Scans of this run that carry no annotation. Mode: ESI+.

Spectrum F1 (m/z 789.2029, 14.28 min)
Ion m/z,I(rel)
175.1305,0.06
417.2640,0.05
486.2604,0.05
489.3159,0.05
505.3137,0.05
570.8677,0.05
591.3780,0.06
677.4310,0.06
730.8339,0.05
731.1813,0.06
735.4899,0.07
736.1715,0.06
736.5007,0.06
740.4962,0.07
754.9829,0.05
786.7504,0.07
787.5223,0.08
789.2018,1.00

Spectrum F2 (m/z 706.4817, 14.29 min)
Ion m/z,I(rel)
157.1184,0.02
186.1221,0.02
380.2443,0.02
389.2475,0.02
409.2672,0.02
409.7715,0.02
438.2834,0.03
447.2906,0.04
459.2930,0.02
496.3200,0.03
525.8464,0.02
554.8665,0.02
563.3765,0.02
621.4146,0.02
679.4620,0.04
703.4739,0.02
704.4591,0.02
706.4803,1.00

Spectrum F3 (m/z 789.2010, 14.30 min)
Ion m/z,I(rel)
166.1285,0.09
175.1337,0.06
237.1678,0.06
388.2325,0.06
388.7385,0.05
437.7827,0.05
445.2824,0.05
525.3482,0.05
562.3644,0.06
680.4805,0.07
735.8362,0.08
736.4943,0.06
772.7108,0.05
786.4448,0.05
786.9097,0.05
787.1671,0.06
787.2612,0.05
789.2008,1.00

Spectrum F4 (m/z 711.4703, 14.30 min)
Ion m/z,I(rel)
117.0909,0.48
162.0942,0.31
175.1310,0.48
233.1720,0.36
291.2120,0.35
347.1367,0.50
409.7701,0.58
433.2793,0.33
438.2842,0.31
458.2856,0.46
517.3218,0.32
621.4082,0.52
641.4250,0.30
707.4920,0.59
707.8139,0.36
708.1398,0.44
709.8109,0.31
711.4742,1.00

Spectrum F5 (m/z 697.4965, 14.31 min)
Ion m/z,I(rel)
175.1334,0.33
273.1882,0.35
313.1968,0.30
351.2238,0.43
380.2469,0.86
380.7485,0.28
389.2518,0.41
409.2642,0.45
438.2850,1.00
438.7884,0.49
447.2900,0.62
467.3080,0.82
467.8051,0.64
496.3246,0.66
525.3461,0.31
525.8530,0.30
603.4044,0.31
621.4151,0.38

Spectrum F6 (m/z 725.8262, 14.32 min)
Ion m/z,I(rel)
108.0862,0.06
117.0921,0.11
175.1369,0.07
314.1938,0.08
380.2391,0.08
409.2555,0.11
447.2910,0.08
467.3009,0.12
563.3688,0.06
672.3282,0.07
680.4457,0.07
681.4100,0.07
681.9574,0.09
706.1342,0.11
706.4797,0.14
706.8085,0.07
724.1520,0.07
725.8263,1.00

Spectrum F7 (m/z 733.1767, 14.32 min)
Ion m/z,I(rel)
117.0939,0.47
233.1735,0.48
351.2211,0.44
380.2401,0.46
389.2435,0.49
402.2651,0.39
431.2763,0.55
433.2768,0.51
438.2877,0.43
447.2895,0.41
461.2942,0.37
489.3137,0.37
518.8489,0.45
707.1428,0.37
713.4751,0.40
730.8253,1.00
731.1539,0.58
731.4795,0.46

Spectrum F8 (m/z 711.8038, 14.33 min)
Ion m/z,I(rel)
175.1346,0.39
244.1606,0.27
380.2401,0.26
389.2523,0.24
429.2835,0.27
438.7857,0.32
446.2825,0.22
505.3531,0.23
525.3419,0.26
541.2726,0.22
554.3698,0.26
607.3776,0.23
621.4214,0.33
679.4761,0.25
700.4568,0.24
708.2369,0.31
709.4714,0.28
711.8093,1.00

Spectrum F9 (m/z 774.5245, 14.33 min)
Ion m/z,I(rel)
175.1328,0.14
447.2921,0.11
478.2979,0.13
482.3253,0.14
505.3376,0.10
635.4183,0.12
720.8170,0.29
721.1639,0.13
721.4727,0.17
721.8292,0.12
729.2101,0.13
729.7228,0.10
738.6724,0.11
755.1663,0.11
755.5178,0.10
770.5263,0.14
771.5128,0.11
774.5246,1.00

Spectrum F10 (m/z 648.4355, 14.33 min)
Ion m/z,I(rel)
157.1011,0.12
180.1051,0.12
313.2073,0.13
323.2095,0.12
331.1988,0.14
360.2323,0.11
466.3303,0.11
467.3153,0.15
505.3328,0.16
526.3597,0.12
539.2868,0.14
587.5259,0.11
638.9377,0.14
642.9026,0.13
645.4391,0.18
645.6858,0.11
646.5100,0.15
648.4390,1.00

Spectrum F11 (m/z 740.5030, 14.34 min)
Ion m/z,I(rel)
117.0903,0.03
157.1174,0.04
179.1128,0.04
233.1761,0.03
331.2149,0.03
373.2318,0.03
460.3096,0.03
468.2991,0.05
518.8515,0.03
526.3488,0.03
563.3655,0.03
627.9228,0.03
686.8044,0.03
687.4621,0.04
737.5037,0.03
737.6982,0.03
738.4869,0.03
740.5037,1.00

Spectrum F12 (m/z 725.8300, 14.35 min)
Ion m/z,I(rel)
108.0892,0.05
117.0921,0.05
186.1238,0.05
331.2027,0.04
389.2579,0.04
409.2598,0.04
447.2909,0.06
467.8086,0.06
496.3318,0.04
505.3062,0.05
505.3351,0.05
563.3693,0.05
583.8935,0.05
674.4817,0.04
681.9604,0.05
706.4828,0.08
707.5083,0.04
725.8289,1.00

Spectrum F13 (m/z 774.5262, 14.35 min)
Ion m/z,I(rel)
115.0763,0.06
175.1339,0.07
291.8508,0.07
433.2778,0.09
521.3127,0.06
699.4720,0.09
710.4683,0.06
716.8216,0.06
720.8130,0.09
721.1612,0.13
721.4794,0.11
739.5001,0.07
771.3833,0.06
771.5291,0.07
772.4974,0.08
772.7723,0.08
773.0054,0.07
774.5253,1.00

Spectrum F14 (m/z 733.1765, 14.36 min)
Ion m/z,I(rel)
117.0939,0.49
313.1963,0.58
351.7124,0.44
352.2277,0.45
373.2412,0.63
380.2471,0.44
393.2505,0.42
431.2744,0.78
460.2932,0.56
467.3138,0.49
489.3133,0.53
518.8483,0.49
583.3905,0.47
729.4763,0.46
730.8241,1.00
731.1578,0.77
731.4760,0.92
731.4975,0.51

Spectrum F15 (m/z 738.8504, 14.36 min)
Ion m/z,I(rel)
117.0918,0.74
317.2018,0.40
375.2284,0.39
409.2705,0.51
431.7816,0.46
460.8282,0.38
467.2971,0.43
489.3310,0.49
489.8149,0.48
545.3813,0.43
621.4415,0.40
682.4701,0.39
686.7896,0.58
735.4929,0.63
735.8301,0.83
736.1671,0.59
736.4936,1.00
736.8221,0.47

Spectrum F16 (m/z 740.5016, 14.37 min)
Ion m/z,I(rel)
157.1212,0.08
175.1298,0.04
197.1107,0.03
344.2321,0.03
389.2487,0.04
447.2920,0.03
467.3127,0.04
467.8077,0.04
489.3193,0.04
489.8169,0.04
518.8498,0.04
525.8362,0.05
549.3725,0.03
687.1413,0.04
703.5056,0.03
737.4846,0.05
738.9077,0.04
740.5010,1.00

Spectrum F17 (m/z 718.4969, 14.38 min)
Ion m/z,I(rel)
117.0931,0.76
157.1261,0.53
175.1308,0.53
186.1208,0.61
371.2420,0.63
380.2357,1.00
389.2480,0.75
409.2617,0.51
438.2894,0.83
438.7837,0.64
447.2863,0.62
467.3069,0.77
467.7964,0.51
496.3268,0.82
505.3270,0.56
715.4736,0.75
716.4822,0.85
716.8165,0.64

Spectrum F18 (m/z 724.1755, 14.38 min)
Ion m/z,I(rel)
175.1341,0.31
233.1737,0.33
429.2732,0.32
438.7835,0.32
447.2972,0.35
496.8351,0.32
505.3328,0.34
525.3441,0.34
545.3596,0.30
679.4471,0.33
681.4643,0.31
706.4718,0.32
720.8172,0.50
721.1590,1.00
721.4919,0.77
721.8134,0.43
722.1550,0.48
722.4913,0.56

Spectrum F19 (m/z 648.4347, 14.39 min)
Ion m/z,I(rel)
175.1321,0.20
181.1617,0.12
186.1241,0.12
301.2104,0.12
349.1644,0.12
373.2475,0.14
400.7668,0.15
418.2406,0.12
505.3257,0.13
532.3397,0.14
547.6848,0.13
553.7236,0.13
568.3982,0.13
585.9836,0.12
645.4262,0.29
645.4661,0.22
646.4213,0.13
648.4385,1.00

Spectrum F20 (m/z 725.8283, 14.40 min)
Ion m/z,I(rel)
117.0905,0.03
380.7458,0.02
389.2584,0.03
409.7625,0.03
438.2829,0.03
447.2933,0.04
466.8208,0.02
467.3081,0.04
496.3299,0.03
525.3409,0.02
525.8453,0.02
545.3687,0.02
621.4195,0.02
661.4467,0.02
679.4378,0.03
682.2085,0.02
706.4719,0.03
725.8282,1.00

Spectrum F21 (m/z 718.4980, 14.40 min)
Ion m/z,I(rel)
117.0907,0.45
186.1214,0.40
322.2004,0.59
380.2453,0.57
389.2509,0.53
409.2647,0.57
409.7650,0.45
438.2829,0.60
438.7892,0.81
447.2907,0.82
467.3075,0.63
467.8032,0.83
496.3289,1.00
496.8331,0.50
503.3130,0.41
525.3527,0.53
716.4827,0.55
716.8190,0.47

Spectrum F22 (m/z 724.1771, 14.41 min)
Ion m/z,I(rel)
117.0939,0.43
175.1340,0.52
186.1258,0.56
380.2446,0.49
438.2840,0.43
447.2923,0.53
467.3099,0.43
496.3344,0.49
505.3193,0.47
554.3725,0.61
563.3809,0.51
679.4497,0.57
706.8242,0.42
720.8270,0.60
721.1545,1.00
721.2836,0.56
721.4896,0.87
722.1345,0.45

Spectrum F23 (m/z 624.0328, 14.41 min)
Ion m/z,I(rel)
393.9693,0.03
413.9758,0.02
455.9850,0.04
475.9931,0.03
477.9908,0.07
540.0035,0.13
541.0088,0.02
558.0168,0.06
622.0290,1.00
624.0358,0.03

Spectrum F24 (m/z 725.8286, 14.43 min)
Ion m/z,I(rel)
117.0918,0.02
157.1227,0.02
175.1317,0.02
380.2424,0.02
389.2458,0.02
409.2706,0.02
438.2846,0.02
447.2907,0.02
467.3046,0.04
467.8049,0.02
495.3186,0.02
496.8262,0.02
525.8521,0.02
554.3624,0.02
563.3800,0.02
583.3911,0.02
679.4541,0.04
725.8259,1.00

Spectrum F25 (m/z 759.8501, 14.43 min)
Ion m/z,I(rel)
115.0732,0.11
166.1250,0.13
175.1297,0.10
281.1892,0.10
380.2485,0.15
459.7908,0.11
525.3427,0.12
701.4897,0.11
706.1509,0.40
706.4745,0.70
707.1477,0.13
707.4886,0.13
710.4473,0.11
718.2087,0.14
740.1495,0.10
740.5140,0.15
744.9900,0.10
759.8531,1.00

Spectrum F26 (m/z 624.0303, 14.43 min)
Ion m/z,I(rel)
393.9719,0.04
413.9759,0.02
415.9735,0.02
455.9844,0.03
475.9906,0.03
477.9897,0.06
540.0058,0.16
558.0142,0.04
622.0284,1.00
624.0291,0.02

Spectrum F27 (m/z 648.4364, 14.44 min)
Ion m/z,I(rel)
108.0928,0.13
175.1317,0.13
176.9196,0.12
255.1566,0.13
303.1716,0.12
313.2091,0.12
327.2258,0.13
409.7704,0.16
429.2689,0.12
487.3150,0.16
517.6614,0.13
547.8523,0.12
609.4905,0.13
610.4731,0.24
644.9380,0.15
645.4081,0.14
645.9037,0.14
648.4336,1.00

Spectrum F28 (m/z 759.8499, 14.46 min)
Ion m/z,I(rel)
186.1222,0.08
389.2500,0.06
431.2874,0.06
459.2575,0.06
562.3503,0.06
576.3924,0.07
701.4747,0.06
706.1431,0.12
706.4840,0.16
706.8048,0.09
718.4420,0.07
725.7908,0.06
757.0030,0.05
757.3071,0.06
757.4852,0.07
757.6808,0.05
758.2493,0.09
759.8466,1.00

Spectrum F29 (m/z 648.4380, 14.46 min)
Ion m/z,I(rel)
171.0787,0.13
301.1582,0.11
310.0752,0.12
322.7124,0.13
327.2206,0.19
372.2483,0.14
401.0336,0.13
408.7706,0.11
410.3817,0.11
496.8109,0.11
609.4781,0.15
610.4686,0.11
610.7371,0.12
613.4057,0.13
621.4250,0.18
645.1953,0.13
646.1765,0.13
648.4395,1.00

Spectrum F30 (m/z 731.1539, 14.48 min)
Ion m/z,I(rel)
108.0854,0.20
159.1294,0.23
175.1329,0.26
438.7869,0.26
460.2990,0.25
480.9525,0.21
496.8259,0.20
511.0986,0.21
516.3266,0.28
570.7160,0.22
648.4302,0.23
684.4789,0.22
722.5670,0.28
727.4849,0.32
728.9818,0.36
729.2333,0.29
729.4990,0.22
731.1597,1.00

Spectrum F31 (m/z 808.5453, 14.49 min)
Ion m/z,I(rel)
119.0915,0.11
409.2658,0.13
459.7867,0.11
460.2990,0.12
475.2937,0.11
543.3525,0.11
679.4774,0.12
707.4695,0.10
744.8542,0.11
755.1805,0.26
765.7524,0.10
766.5173,0.16
768.1702,0.10
770.2456,0.10
777.2763,0.11
788.8691,0.11
806.0634,0.16
808.5506,1.00

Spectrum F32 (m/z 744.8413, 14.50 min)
Ion m/z,I(rel)
409.2680,0.13
467.3064,0.14
498.6671,0.12
563.3761,0.12
607.3876,0.13
621.4144,0.12
687.1132,0.15
708.4703,0.12
725.4797,0.29
725.8150,0.24
726.1562,0.13
726.4780,0.12
741.1783,0.38
741.5054,0.19
741.8460,0.14
742.3724,0.12
742.4948,0.15
744.8377,1.00

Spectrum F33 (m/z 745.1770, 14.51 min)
Ion m/z,I(rel)
313.1997,0.08
438.2720,0.11
445.2784,0.08
447.2826,0.11
448.2778,0.07
545.3864,0.08
686.7957,0.11
687.1266,0.08
687.4706,0.07
707.4625,0.13
725.4973,0.23
725.8287,0.17
726.1752,0.17
741.5042,0.07
743.0917,0.09
743.2741,0.11
743.4951,0.15
745.1746,1.00

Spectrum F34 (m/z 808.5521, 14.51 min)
Ion m/z,I(rel)
339.1994,0.08
512.9405,0.08
533.3278,0.10
608.1187,0.08
718.2136,0.07
725.8287,0.09
726.1644,0.09
726.4561,0.09
742.0898,0.08
750.5044,0.07
755.1776,0.10
759.5093,0.08
765.7727,0.10
768.1979,0.08
769.5119,0.14
806.5236,0.07
806.5651,0.09
808.5486,1.00

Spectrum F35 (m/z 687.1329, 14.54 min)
Ion m/z,I(rel)
195.0008,0.19
195.0279,0.17
203.1003,0.16
233.1711,0.17
325.0515,0.20
351.2155,0.17
358.6930,0.18
429.2856,0.27
432.2142,0.20
438.2862,0.17
475.2303,0.16
487.3109,0.18
667.4555,0.17
684.3281,0.19
684.9554,0.59
685.2036,0.35
685.4581,0.29
687.1356,1.00

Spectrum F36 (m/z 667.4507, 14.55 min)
Ion m/z,I(rel)
213.1660,0.13
221.1457,0.12
367.2850,0.11
380.2393,0.13
389.2568,0.12
429.2672,0.11
438.7720,0.13
439.2683,0.16
468.2968,0.12
496.8157,0.13
502.3538,0.12
509.3320,0.12
525.8489,0.14
622.0311,0.30
648.0959,0.12
651.7693,0.12
663.4514,0.14
667.4517,1.00

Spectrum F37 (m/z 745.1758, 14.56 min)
Ion m/z,I(rel)
117.0889,0.04
186.1216,0.06
371.2313,0.05
380.2411,0.06
400.2645,0.04
429.2822,0.05
438.2893,0.09
447.2847,0.05
467.3126,0.05
467.8159,0.05
525.3514,0.05
612.4124,0.03
700.4575,0.04
706.9564,0.05
725.4935,0.08
726.4975,0.04
743.4852,0.08
745.1746,1.00

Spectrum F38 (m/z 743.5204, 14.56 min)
Ion m/z,I(rel)
115.0770,0.49
166.1259,0.41
380.2405,0.39
389.2435,0.27
409.2715,0.36
466.8036,0.30
529.8361,0.24
554.3715,0.25
554.8624,0.28
679.4655,0.25
725.4836,0.26
740.1790,0.40
740.5043,1.00
740.8373,0.57
740.9935,0.31
741.1646,0.47
741.4883,0.34
741.5058,0.26

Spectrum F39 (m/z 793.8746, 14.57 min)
Ion m/z,I(rel)
175.1295,0.08
192.1757,0.09
453.2962,0.11
580.6101,0.10
583.3981,0.12
740.1367,0.11
740.1766,0.10
740.5022,0.11
740.8455,0.10
745.5165,0.12
790.5215,0.19
791.0172,0.14
791.2742,0.16
791.5079,0.11
791.5907,0.10
791.7723,0.08
791.9603,0.09
793.8763,1.00

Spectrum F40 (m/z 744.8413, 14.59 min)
Ion m/z,I(rel)
175.1321,0.03
186.1223,0.05
247.8316,0.03
273.6945,0.03
380.2426,0.03
389.2503,0.05
409.7628,0.03
475.2863,0.03
496.3181,0.03
505.3317,0.03
525.3550,0.04
621.4150,0.03
679.4604,0.03
726.1542,0.03
741.5272,0.03
742.7392,0.03
742.9979,0.03
744.8398,1.00

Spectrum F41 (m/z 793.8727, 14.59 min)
Ion m/z,I(rel)
186.1232,0.06
255.1695,0.05
331.2064,0.07
372.7287,0.06
409.9950,0.06
471.8004,0.06
696.4547,0.05
726.4670,0.06
735.4959,0.08
736.1653,0.08
740.8378,0.11
745.1834,0.09
745.8193,0.06
756.8934,0.05
789.8333,0.05
791.5153,0.09
791.7719,0.07
793.8732,1.00

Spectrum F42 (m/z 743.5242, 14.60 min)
Ion m/z,I(rel)
175.1331,0.58
186.1212,0.45
233.1729,0.46
379.2377,0.69
380.7379,0.71
389.2475,0.50
409.2601,0.63
438.2847,0.45
438.7806,0.46
447.2997,0.78
496.3195,0.55
525.3405,0.48
545.3578,0.47
554.8644,0.51
621.4238,0.49
679.4554,0.57
740.1852,1.00
740.4988,0.65

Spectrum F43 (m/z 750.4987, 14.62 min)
Ion m/z,I(rel)
344.2211,0.30
351.2203,0.35
409.2643,0.35
410.2812,0.24
447.3028,0.24
489.2998,0.25
505.3335,0.23
518.8260,0.27
554.8951,0.32
603.3837,0.27
621.4246,0.30
666.4536,0.32
725.4958,0.29
725.8185,0.24
746.8525,0.46
747.5024,0.40
748.1038,0.24
750.5015,1.00

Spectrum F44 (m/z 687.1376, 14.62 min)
Ion m/z,I(rel)
101.0579,0.08
117.0925,0.10
147.1103,0.09
244.1545,0.08
303.8896,0.08
409.2659,0.08
416.2528,0.08
431.2631,0.09
498.7425,0.10
608.3691,0.08
667.6718,0.09
667.7928,0.11
683.0116,0.09
684.6522,0.09
684.9606,0.32
685.2130,0.41
685.4579,0.22
687.1307,1.00

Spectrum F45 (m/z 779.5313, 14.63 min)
Ion m/z,I(rel)
186.1268,0.18
373.2297,0.18
433.2699,0.15
447.2954,0.17
551.3752,0.14
669.0919,0.15
721.4976,0.15
725.4879,0.38
725.8205,0.28
726.1591,0.30
726.4944,0.24
726.8019,0.19
744.5099,0.16
759.5170,0.34
776.7743,0.14
777.0071,0.13
777.2624,0.24
779.5284,1.00

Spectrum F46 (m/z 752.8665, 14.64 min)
Ion m/z,I(rel)
157.1038,0.20
175.1358,0.37
424.5200,0.26
434.5221,0.20
447.2930,0.24
467.3010,0.27
539.6572,0.20
707.1841,0.20
710.1669,0.20
710.9712,0.30
720.4344,0.24
750.0104,0.21
750.1658,0.42
750.4962,1.00
750.7544,0.26
750.8440,0.51
750.9097,0.23
751.2926,0.31

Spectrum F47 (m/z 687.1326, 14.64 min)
Ion m/z,I(rel)
177.1122,0.15
197.1180,0.17
374.2134,0.15
407.2234,0.17
429.2652,0.15
447.2968,0.17
481.2914,0.15
484.9591,0.16
493.6536,0.15
496.8425,0.15
537.3388,0.18
546.0330,0.15
662.7239,0.20
684.4521,0.21
684.9559,0.17
685.2100,0.45
685.4507,0.42
687.1317,1.00

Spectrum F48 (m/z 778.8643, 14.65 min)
Ion m/z,I(rel)
293.1855,0.14
437.2769,0.15
438.2869,0.18
572.3198,0.14
590.7390,0.18
598.6547,0.13
616.3970,0.15
721.4818,0.17
725.8313,0.36
726.1612,0.39
726.4791,0.19
726.7891,0.16
736.9795,0.14
743.1320,0.13
775.5344,0.21
776.4797,0.15
776.7664,0.14
778.8682,1.00

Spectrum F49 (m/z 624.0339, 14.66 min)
Ion m/z,I(rel)
393.9691,0.04
413.9751,0.02
415.9732,0.02
455.9852,0.04
475.9934,0.04
477.9877,0.05
540.0048,0.14
541.0069,0.02
558.0170,0.04
622.0284,1.00
624.0305,0.03

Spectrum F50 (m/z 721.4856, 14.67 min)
Ion m/z,I(rel)
186.1237,0.62
225.7989,0.38
342.2177,0.49
380.2416,0.56
403.2429,0.39
407.2517,0.39
409.2572,0.87
438.2865,0.51
460.3037,0.46
467.3137,0.54
467.7978,0.45
525.3360,0.52
563.3634,0.38
583.3760,0.45
603.8914,0.40
667.4655,0.57
719.8474,0.62
721.4813,1.00

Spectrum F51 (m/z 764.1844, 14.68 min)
Ion m/z,I(rel)
409.2567,0.15
438.2931,0.17
583.3904,0.18
706.4848,0.18
710.4856,0.18
712.1310,0.18
721.4609,0.21
721.9725,0.31
722.2307,0.25
722.5304,0.23
744.8469,0.33
745.1552,0.25
745.5170,0.31
759.8427,0.19
760.1830,0.23
760.5147,0.20
762.4976,0.16
764.1892,1.00

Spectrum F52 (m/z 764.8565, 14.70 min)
Ion m/z,I(rel)
157.0989,0.17
291.2206,0.15
446.2832,0.18
467.2986,0.20
554.8769,0.14
603.4171,0.14
706.1313,0.15
706.4880,0.20
722.4783,0.27
738.0626,0.15
744.8422,0.48
745.1660,0.25
745.5096,0.31
745.8171,0.33
746.1737,0.18
762.0936,0.16
762.2365,0.14
764.8566,1.00

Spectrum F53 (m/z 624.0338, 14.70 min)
Ion m/z,I(rel)
393.9710,0.03
415.9724,0.03
455.9886,0.03
475.9944,0.04
477.9891,0.06
540.0054,0.12
558.0182,0.05
622.0285,1.00
624.0324,0.03

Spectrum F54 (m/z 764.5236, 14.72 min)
Ion m/z,I(rel)
175.1357,0.06
351.7315,0.08
437.2822,0.06
447.2913,0.07
467.3002,0.07
491.3039,0.05
563.3905,0.06
621.4261,0.05
679.4611,0.05
706.1448,0.11
721.9572,0.08
722.2287,0.08
744.8402,0.08
745.1796,0.08
745.4979,0.11
761.5115,0.06
762.5065,0.08
764.5215,1.00

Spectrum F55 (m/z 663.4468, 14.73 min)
Ion m/z,I(rel)
337.1978,0.16
383.1399,0.15
384.1340,0.14
439.1982,0.35
489.3340,0.16
495.2640,1.00
496.2712,0.43
497.2812,0.17
551.3240,0.79
552.3315,0.38
607.3979,0.43
607.4986,0.16
608.3885,0.29
609.4022,0.21
642.9233,0.24
659.0604,0.15
661.7657,0.23
663.4430,0.71

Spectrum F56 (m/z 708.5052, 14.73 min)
Ion m/z,I(rel)
383.1321,0.12
439.2023,0.17
495.2630,0.63
496.2657,0.22
497.2881,0.10
551.3286,1.00
552.3286,0.28
554.3635,0.10
607.3885,0.79
608.3901,0.49
609.3911,0.13
663.4500,0.64
664.4573,0.26
665.4470,0.10
700.3889,0.08
706.1403,0.30
706.4758,0.39
706.8121,0.24

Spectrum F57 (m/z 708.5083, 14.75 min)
Ion m/z,I(rel)
438.2864,0.09
439.2040,0.14
440.2000,0.10
495.2629,0.73
496.2694,0.41
497.2681,0.09
551.3265,1.00
552.3309,0.41
553.3323,0.14
607.3870,0.85
608.3931,0.31
609.3956,0.12
663.4502,0.74
664.4567,0.31
665.4600,0.12
706.1390,0.38
706.4794,0.45
706.8187,0.25

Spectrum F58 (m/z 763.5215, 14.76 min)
Ion m/z,I(rel)
351.2223,0.55
380.2346,0.55
380.7419,0.45
438.7900,0.41
447.2988,0.71
493.6577,0.41
555.3639,0.57
679.4749,0.49
706.1436,0.72
721.7259,0.54
744.8488,0.46
745.1911,0.48
745.5038,0.44
759.8502,0.52
760.1697,0.81
760.2502,0.41
761.7283,0.54
763.5294,1.00

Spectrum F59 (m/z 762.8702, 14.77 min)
Ion m/z,I(rel)
101.0767,0.47
175.1323,0.54
215.1391,0.45
380.7431,0.46
389.2400,0.44
438.2868,0.52
447.2979,0.49
467.8111,0.59
498.3251,0.47
505.3187,0.47
554.8651,0.65
707.4785,0.53
744.8376,0.58
759.5281,0.43
759.8416,0.65
760.1858,1.00
760.5191,0.49
760.8504,0.74

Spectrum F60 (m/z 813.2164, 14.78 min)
Ion m/z,I(rel)
228.8052,0.17
313.1881,0.27
421.9323,0.18
438.2943,0.19
503.3324,0.18
522.3543,0.21
538.0032,0.20
546.3491,0.18
680.4758,0.18
699.9886,0.19
745.1616,0.21
746.0856,0.18
759.5236,0.26
760.1892,0.23
764.1754,0.33
764.8397,0.22
772.7440,0.28
813.2206,1.00

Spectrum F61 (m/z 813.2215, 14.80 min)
Ion m/z,I(rel)
278.1640,0.13
351.2218,0.14
402.7575,0.13
439.2767,0.13
467.8146,0.13
661.7916,0.17
745.1346,0.14
755.5088,0.14
759.5055,0.21
759.8609,0.18
762.9008,0.13
765.5361,0.17
773.0163,0.13
778.5477,0.13
783.7429,0.17
784.1330,0.14
809.9272,0.15
813.2198,1.00

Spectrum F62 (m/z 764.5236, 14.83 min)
Ion m/z,I(rel)
117.0918,0.03
380.7412,0.04
409.7637,0.03
438.7892,0.02
467.2999,0.05
467.7999,0.03
487.3167,0.03
496.3231,0.04
525.3451,0.03
554.3741,0.03
612.4127,0.03
679.4593,0.02
707.1473,0.04
722.2250,0.03
744.8636,0.02
761.5123,0.02
762.0170,0.03
764.5229,1.00

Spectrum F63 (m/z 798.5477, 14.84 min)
Ion m/z,I(rel)
261.1202,0.21
474.7924,0.27
658.7541,0.21
716.0714,0.21
722.2464,0.22
744.5699,0.40
744.8401,0.77
745.1714,0.28
745.5068,0.65
745.8192,0.25
758.4848,0.21
762.1480,0.25
762.4739,0.24
778.5146,0.24
783.7598,0.22
794.7655,0.33
796.9697,0.21
798.5431,1.00

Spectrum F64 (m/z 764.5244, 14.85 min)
Ion m/z,I(rel)
175.1415,0.03
273.1906,0.02
389.2456,0.02
409.2690,0.03
438.2906,0.04
438.7852,0.02
467.3077,0.03
516.3463,0.02
525.8401,0.02
554.3727,0.03
706.1625,0.02
729.0049,0.03
737.4942,0.02
745.1724,0.03
761.7748,0.02
762.0036,0.03
762.2676,0.04
764.5246,1.00

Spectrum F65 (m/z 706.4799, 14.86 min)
Ion m/z,I(rel)
371.2475,0.17
380.7600,0.19
416.7569,0.17
431.2967,0.17
446.2665,0.16
451.2920,0.17
456.7837,0.16
474.3159,0.16
495.2679,0.52
525.3384,0.18
551.3224,0.25
607.3871,0.42
611.0776,0.19
663.4510,0.30
679.1066,0.20
679.4490,0.18
703.8807,0.17
706.4819,1.00

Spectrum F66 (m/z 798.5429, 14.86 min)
Ion m/z,I(rel)
150.1067,0.14
450.2909,0.15
467.8280,0.20
497.8459,0.16
525.8613,0.15
576.6276,0.15
582.3911,0.14
583.8798,0.24
739.2148,0.14
740.5519,0.15
744.5109,0.16
744.8406,0.45
745.1791,0.53
745.5029,0.25
794.8056,0.21
794.9996,0.17
795.3218,0.16
798.5464,1.00

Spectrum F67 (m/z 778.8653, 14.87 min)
Ion m/z,I(rel)
157.0990,0.18
157.1289,0.18
276.0937,0.20
311.8726,0.19
358.7010,0.19
364.2480,0.22
467.8026,0.23
508.6591,0.19
721.5001,0.39
733.0214,0.20
736.7223,0.19
738.5062,0.19
745.0923,0.20
755.0119,0.19
762.0114,0.30
764.0454,0.19
777.2608,0.21
778.8616,1.00

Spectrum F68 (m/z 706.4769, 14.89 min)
Ion m/z,I(rel)
177.1132,0.15
255.1570,0.17
495.2667,0.39
507.3493,0.15
537.3900,0.14
551.3257,0.25
552.3272,0.20
607.3867,0.19
608.3826,0.18
648.5984,0.17
663.4401,0.39
682.1337,0.15
686.8091,0.22
687.4354,0.15
691.4539,0.14
698.7526,0.16
702.8093,0.19
706.4828,1.00

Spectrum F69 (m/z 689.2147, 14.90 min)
Ion m/z,I(rel)
95.0907,0.12
103.0766,0.12
195.0003,0.13
415.9407,0.11
448.2868,0.14
526.3561,0.10
554.7036,0.13
556.0919,0.11
583.0445,0.11
584.0493,0.12
684.0894,0.12
686.4468,0.29
686.4945,0.14
686.7961,0.41
687.1337,1.00
687.3623,0.16
687.4697,0.45
689.2044,0.16

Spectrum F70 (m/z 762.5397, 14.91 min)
Ion m/z,I(rel)
186.1260,0.59
380.2452,0.78
389.2542,0.44
438.2874,0.58
439.2927,0.47
466.2986,0.45
467.3044,0.68
495.3312,0.44
496.3338,0.39
554.3767,0.43
583.3870,0.47
632.4484,0.40
738.5040,0.38
741.7328,0.38
758.0184,0.40
759.5191,0.48
759.8543,0.58
760.1734,1.00

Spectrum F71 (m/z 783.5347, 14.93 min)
Ion m/z,I(rel)
380.2488,0.10
387.9784,0.12
438.7977,0.10
496.3294,0.11
718.6414,0.10
725.5030,0.15
725.8323,0.13
728.4755,0.10
737.5169,0.11
739.7454,0.15
743.7563,0.09
746.8696,0.12
748.8779,0.09
748.9161,0.09
764.1870,0.14
779.8591,0.09
781.2944,0.09
783.5356,1.00

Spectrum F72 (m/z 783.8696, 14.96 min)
Ion m/z,I(rel)
175.1372,0.06
180.0841,0.05
389.2501,0.06
438.7804,0.09
496.3296,0.06
505.3341,0.06
510.4787,0.05
563.3704,0.05
699.7104,0.05
726.1710,0.07
750.1420,0.06
764.1874,0.12
764.5204,0.11
764.8739,0.06
780.2603,0.05
782.2672,0.06
782.3033,0.07
783.8693,1.00

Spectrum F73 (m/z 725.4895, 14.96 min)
Ion m/z,I(rel)
357.8986,0.17
392.2473,0.15
438.2851,0.22
501.5564,0.16
554.3615,0.15
570.6741,0.15
619.7671,0.18
667.7799,0.15
668.1356,0.27
677.4533,0.16
679.6203,0.16
685.4321,0.39
686.4329,0.25
706.1425,0.17
711.4781,0.15
720.5046,0.17
723.7937,0.15
725.4922,1.00

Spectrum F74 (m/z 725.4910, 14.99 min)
Ion m/z,I(rel)
215.1467,0.18
223.0412,0.18
403.0536,0.21
454.0146,0.21
465.3175,0.21
467.8108,0.24
485.9637,0.19
624.7314,0.18
646.4410,0.18
679.4666,0.23
680.1028,0.18
680.6894,0.19
686.4395,0.25
711.2233,0.18
722.8408,0.19
723.5098,0.18
723.9792,0.18
725.4861,1.00

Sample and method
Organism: Homo sapiens
Instrument: maXis
Study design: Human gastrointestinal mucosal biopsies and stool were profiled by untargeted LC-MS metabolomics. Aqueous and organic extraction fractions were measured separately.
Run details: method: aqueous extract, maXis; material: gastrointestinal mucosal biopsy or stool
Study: Human dataset
Accession: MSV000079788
